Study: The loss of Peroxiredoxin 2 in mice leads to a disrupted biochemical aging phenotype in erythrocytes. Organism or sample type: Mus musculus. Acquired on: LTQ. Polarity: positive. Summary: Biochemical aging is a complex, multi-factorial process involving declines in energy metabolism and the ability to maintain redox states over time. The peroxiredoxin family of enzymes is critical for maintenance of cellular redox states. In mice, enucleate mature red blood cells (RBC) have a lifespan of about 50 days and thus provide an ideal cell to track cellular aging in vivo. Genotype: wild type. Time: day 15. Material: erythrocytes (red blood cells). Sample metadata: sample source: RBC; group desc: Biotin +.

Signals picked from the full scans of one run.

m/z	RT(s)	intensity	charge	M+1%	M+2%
435.8	308	7.9e4	-	-	-
362.1	309	1.2e5	1	39	-
261.2	309	1.1e5	-	-	-
216.1	309	9.2e4	-	-	-
367.3	309	9.1e4	-	-	-
428.4	309	3.5e5	1	26	-
387.1	309	1.4e5	1	36	-
411.7	309	1.0e5	-	-	-
277.9	310	3.5e6	1	15	3
229.1	310	1.8e6	1	11	2
283.2	310	1.4e6	1	15	4
542.3	310	1.4e5	-	-	-
420.1	310	1.1e5	-	-	-
260.0	310	9.5e4	-	-	-
246.0	310	5.1e6	1	14	2
277.2	310	6.5e5	-	-	-
228.4	310	3.1e5	-	-	-
251.2	310	3.0e5	1	18	-
762.3	310	3.7e5	1	45	-
336.9	311	5.8e5	1	19	-
472.3	311	8.5e4	-	-	-
354.2	311	1.5e7	1	18	3
359.3	311	4.5e6	1	19	4
389.4	311	2.1e5	-	-	-
732.3	311	2.0e5	1	34	9
336.2	311	1.2e5	-	-	-
384.2	312	2.9e5	-	-	-
375.3	312	1.0e5	-	-	-
324.3	312	2.5e7	1	22	3
323.6	312	3.4e6	-	-	-
346.3	312	2.5e6	1	23	3
647.1	312	1.8e6	1	42	-
669.2	312	1.5e6	1	39	10
646.3	312	6.4e5	-	-	-
377.5	312	4.4e5	-	-	-
668.4	312	3.5e5	-	-	-
345.5	312	3.5e5	-	-	-
376.4	312	2.4e5	-	-	-
322.4	312	2.3e5	-	-	-
764.2	312	1.7e5	1	75	21
417.3	312	1.5e5	-	-	-
341.2	312	9.7e4	-	-	-
777.5	312	8.4e4	-	-	-
340.4	312	8.2e4	-	-	-
382.3	312	7.9e4	-	-	-
383.0	312	1.9e5	-	-	-
321.3	312	8.9e4	-	-	-
739.8	312	8.8e4	1	29	-
667.3	312	8.7e4	-	-	-
746.3	313	1.1e6	1	40	16
778.0	313	2.0e5	1	56	24
768.3	313	1.1e5	1	34	-
276.0	313	1.2e5	-	-	-
320.2	313	7.8e4	-	-	-
366.4	314	7.6e4	-	-	-
367.3	314	1.5e5	-	-	-
297.3	314	1.3e5	1	24	-
760.3	314	1.3e5	1	38	-
292.0	314	1.1e5	-	-	-
260.1	315	2.7e5	1	26	-
243.2	315	1.2e5	-	-	-
362.1	315	1.1e5	1	39	-
833.3	315	7.8e4	-	-	-
365.2	315	7.7e4	-	-	-
439.8	315	1.4e5	-	-	-
445.3	315	1.4e5	1	46	-
774.4	316	1.6e5	1	35	-
368.3	316	9.7e4	-	-	-
422.4	316	9.1e4	-	-	-
272.1	316	8.8e4	-	-	-
423.1	316	3.8e5	1	30	13
857.1	316	1.6e5	-	-	-
481.9	316	7.7e4	1	37	-
329.9	317	8.8e5	1	12	-
863.1	317	2.6e5	1	43	20
322.4	317	2.3e5	-	-	-
313.0	317	2.0e5	1	27	-
335.2	317	1.9e5	1	25	-
752.8	317	1.7e5	1	38	-
372.0	317	1.3e5	1	29	-
747.7	317	8.8e4	1	49	-
419.0	317	1.3e6	1	27	-
857.6	317	1.6e5	-	-	-
290.1	317	1.2e5	-	-	-
329.3	317	1.2e5	-	-	-
412.1	317	8.9e4	-	-	-
856.5	317	8.3e4	-	-	-
859.0	318	4.6e5	1	56	24
441.3	318	3.2e5	1	33	10
477.9	318	1.8e5	1	35	-
853.7	318	1.7e5	1	58	-
718.8	318	1.0e5	1	41	-
279.0	318	7.1e5	1	16	-
858.3	318	1.6e5	-	-	-
386.1	318	1.4e5	-	-	-
301.2	318	1.3e5	-	-	-
338.0	318	1.2e5	1	29	-
306.1	318	8.3e4	-	-	-
836.0	318	7.9e4	-	-	-
274.0	319	5.0e5	1	18	-
399.2	319	3.7e5	-	-	-
257.1	319	2.2e5	-	-	-
434.3	319	1.5e5	-	-	-
421.2	319	1.5e5	-	-	-
311.3	319	1.4e5	1	29	-
273.2	319	1.0e5	-	-	-
458.1	319	8.5e4	-	-	-
450.1	319	7.8e4	-	-	-
200.2	319	8.9e4	-	-	-
394.5	320	1.7e5	-	-	-
376.1	321	1.6e5	-	-	-
381.3	321	8.4e4	-	-	-
291.3	321	8.1e4	-	-	-
400.0	321	5.4e5	-	-	-
290.0	321	2.3e5	-	-	-
405.3	321	1.7e5	1	34	-
401.3	322	2.5e5	1	27	19
396.1	322	9.8e5	1	27	7
550.7	322	2.7e5	1	38	-
344.2	322	8.5e4	-	-	-
380.2	322	1.4e5	-	-	-
302.1	322	9.2e4	-	-	-
385.4	322	8.4e4	-	-	-
288.1	322	7.8e4	-	-	-
520.1	323	4.7e5	1	26	9
304.1	323	2.1e5	1	23	-
303.5	323	8.0e4	-	-	-
782.5	323	1.1e5	-	-	-
411.7	323	9.9e4	-	-	-
300.2	323	7.7e4	-	-	-
214.3	324	1.7e5	1	24	-
348.1	324	1.2e5	-	-	-
410.3	325	7.7e4	-	-	-
812.5	325	5.4e5	-	-	-
472.2	325	4.4e5	1	28	8
380.2	325	2.1e5	-	-	-
400.2	325	1.2e5	-	-	-
477.5	325	1.1e5	-	-	-
568.2	325	7.7e4	1	50	-
526.2	326	1.1e6	1	36	-
548.3	326	2.0e5	1	31	-
470.2	326	1.9e5	1	36	-
525.5	326	1.8e5	-	-	-
444.2	326	9.1e4	-	-	-
502.1	326	1.7e6	1	28	-
813.5	326	2.7e5	-	-	-
544.3	326	2.3e5	1	33	-
811.6	326	1.7e5	-	-	-
438.3	326	9.9e4	-	-	-
450.1	326	8.2e4	-	-	-
524.2	327	2.8e5	-	-	-
456.1	327	7.7e4	-	-	-
520.3	327	4.3e5	1	31	-
478.1	327	2.0e5	1	28	-
542.3	327	1.1e5	1	48	-
654.0	327	1.5e5	1	48	-
637.3	327	8.6e4	1	59	-
414.1	328	9.8e5	1	28	5
426.1	328	3.7e5	1	41	-
590.4	328	1.7e5	1	48	18
678.3	328	1.3e5	-	-	-
411.2	328	1.3e5	-	-	-
400.1	328	9.9e4	-	-	-
431.4	328	7.9e4	-	-	-
458.2	328	6.5e5	1	28	-
528.1	328	2.7e5	1	42	-
546.3	328	2.3e5	1	32	-
382.2	328	2.2e5	1	40	-
463.4	328	2.1e5	-	-	-
318.1	328	1.1e5	-	-	-
814.5	328	1.0e5	-	-	-
507.4	328	9.6e4	1	41	-
547.3	328	8.0e4	-	-	-
551.4	328	7.7e4	1	41	-
634.5	329	1.7e5	1	64	-
370.2	329	1.4e5	1	32	-
307.0	329	1.5e6	1	20	4
470.2	329	5.7e5	1	31	-
329.2	329	3.4e5	1	25	-
365.9	329	3.1e5	-	-	-
475.4	329	1.0e5	-	-	-
322.4	329	7.8e4	-	-	-
828.6	330	1.6e5	1	56	-
504.3	330	1.0e5	-	-	-
302.1	330	9.5e4	-	-	-
830.6	330	9.4e4	1	41	-
412.0	330	7.9e4	-	-	-
428.1	331	9.6e5	1	25	5
496.3	331	5.9e5	1	26	-
518.3	331	2.0e5	-	-	-
454.1	331	1.9e5	1	46	-
420.2	331	1.6e5	1	45	-
472.3	331	8.1e4	-	-	-
425.5	331	1.8e5	-	-	-
433.3	331	1.5e5	1	36	-
362.0	332	5.2e5	1	19	-
722.2	332	1.3e5	1	55	22
367.3	332	1.2e5	1	32	-
746.5	332	1.0e5	-	-	-
345.1	332	1.2e5	-	-	-
